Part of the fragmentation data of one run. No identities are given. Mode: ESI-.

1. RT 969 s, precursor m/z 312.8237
126.9047, 100
227.0617, 4
271.0519, 13

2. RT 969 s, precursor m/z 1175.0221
780.6367, 9
806.6545, 22
807.6546, 13
808.6705, 33
809.6710, 14
824.6651, 24
825.6681, 10
826.6791, 33
827.6824, 18
1175.0206, 100

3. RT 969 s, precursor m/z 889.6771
648.6258, 12
699.5617, 10
741.6046, 11
826.6810, 10
828.6893, 88
829.6988, 54
830.7083, 15
831.6609, 51
832.6611, 40
889.6747, 100

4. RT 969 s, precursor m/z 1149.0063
780.6393, 27
781.6418, 17
798.6491, 30
799.6516, 16
808.6679, 24
809.6725, 16
810.6773, 7
826.6802, 27
827.6844, 16
1149.0049, 100

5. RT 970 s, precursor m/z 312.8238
126.9046, 100
199.0304, 4
227.0609, 3
271.0516, 13

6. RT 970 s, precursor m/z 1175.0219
798.6503, 7
806.6538, 22
807.6595, 15
808.6678, 32
809.6728, 14
824.6653, 20
825.6679, 11
826.6796, 25
827.6827, 15
1175.0204, 100

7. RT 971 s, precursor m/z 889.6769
648.6275, 10
700.5720, 9
827.6862, 8
828.6875, 100
829.6940, 66
830.6912, 8
831.6632, 47
832.6640, 37
833.6647, 20
889.6792, 76

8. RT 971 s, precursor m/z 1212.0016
781.6417, 3
800.6566, 4
809.6722, 3
828.6871, 4
1149.9998, 3
1151.0117, 33
1152.0146, 29
1153.0173, 8
1154.0204, 3
1212.0018, 100

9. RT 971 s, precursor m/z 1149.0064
780.6375, 25
781.6418, 17
798.6477, 25
799.6512, 16
800.6579, 6
808.6717, 32
809.6717, 17
826.6810, 24
827.6815, 16
1149.0062, 100

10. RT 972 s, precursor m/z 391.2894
143.9907, 5
152.9954, 9
255.2334, 100
256.2373, 19
313.2553, 6
314.2550, 4
331.2682, 27
332.2731, 9
333.2628, 4
349.3469, 6

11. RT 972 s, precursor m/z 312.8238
126.9046, 100
271.0516, 11

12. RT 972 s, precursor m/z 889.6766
649.6364, 7
699.5640, 12
827.6748, 9
828.6899, 100
829.6939, 66
830.6947, 17
831.6604, 42
832.6621, 32
833.6587, 13
889.6734, 71

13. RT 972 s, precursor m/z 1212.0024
781.6478, 2
782.6458, 5
800.6570, 3
809.6729, 4
827.6843, 3
828.6825, 2
1151.0112, 29
1152.0166, 27
1153.0173, 7
1212.0024, 100

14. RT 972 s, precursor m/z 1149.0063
780.6403, 27
781.6418, 16
798.6483, 24
799.6543, 16
808.6701, 30
809.6729, 15
810.6768, 7
826.6809, 25
827.6838, 17
1149.0059, 100

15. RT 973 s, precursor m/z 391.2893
100.9313, 3
152.9965, 11
255.2332, 100
256.2374, 14
311.1681, 3
313.2601, 5
314.2550, 4
331.2674, 7
332.2738, 3
349.3472, 7

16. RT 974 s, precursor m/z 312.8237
126.9046, 100
271.0514, 11

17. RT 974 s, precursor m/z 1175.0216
798.6507, 8
806.6562, 20
807.6558, 13
808.6666, 25
809.6729, 21
824.6666, 21
825.6677, 17
826.6802, 31
827.6827, 17
1175.0210, 100

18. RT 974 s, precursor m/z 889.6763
648.6206, 10
741.6082, 9
827.6796, 13
828.6883, 100
829.6969, 73
830.6998, 14
831.6617, 55
832.6617, 31
833.6589, 18
889.6755, 70

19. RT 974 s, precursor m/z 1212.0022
781.6407, 3
809.6763, 2
810.6758, 3
828.6849, 4
1150.0031, 3
1151.0103, 34
1152.0156, 27
1153.0190, 8
1154.0153, 2
1212.0018, 100

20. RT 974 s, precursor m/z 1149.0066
780.6370, 26
781.6407, 17
798.6492, 32
799.6527, 18
808.6688, 32
809.6743, 19
810.6753, 7
826.6800, 29
827.6832, 18
1149.0060, 100

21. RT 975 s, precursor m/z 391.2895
137.0624, 4
152.9961, 17
173.0116, 6
181.1013, 4
217.0030, 4
255.2331, 100
256.2327, 10
313.2579, 18
331.2673, 21
333.2727, 4

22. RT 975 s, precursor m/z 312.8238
126.9047, 100
227.0616, 4
271.0514, 12

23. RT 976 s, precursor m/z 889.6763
648.6294, 10
741.6088, 17
827.6824, 10
828.6886, 100
829.6935, 77
830.6983, 16
831.6569, 49
832.6672, 43
833.6667, 20
889.6736, 98

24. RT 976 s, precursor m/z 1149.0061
780.6371, 37
781.6390, 17
798.6473, 29
799.6536, 19
808.6688, 30
809.6734, 21
826.6806, 25
827.6851, 17
828.6872, 8
1149.0068, 100

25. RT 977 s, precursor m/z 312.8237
126.9046, 100
227.0621, 3
271.0522, 10

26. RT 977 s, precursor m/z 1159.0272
365.3436, 28
367.3589, 100
368.3621, 39
646.6148, 16
790.6601, 42
791.6660, 17
808.6718, 57
809.6738, 27
810.6825, 26
1159.0262, 74

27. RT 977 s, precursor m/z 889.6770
648.6274, 8
799.6558, 8
827.6844, 12
828.6877, 100
829.6938, 48
830.6995, 18
831.6593, 27
832.6666, 29
833.6579, 11
889.6784, 80

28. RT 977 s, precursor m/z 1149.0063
780.6395, 32
781.6407, 15
782.6492, 9
798.6504, 27
799.6536, 18
808.6703, 29
809.6762, 19
826.6833, 25
827.6852, 16
1149.0070, 100

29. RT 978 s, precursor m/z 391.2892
100.9346, 4
152.9943, 6
217.0011, 5
255.2324, 100
256.2358, 28
311.1691, 7
313.2563, 13
314.2609, 4
323.3373, 6
331.2684, 26

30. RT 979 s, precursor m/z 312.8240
126.9046, 100
199.0305, 3
227.0619, 3
271.0519, 13
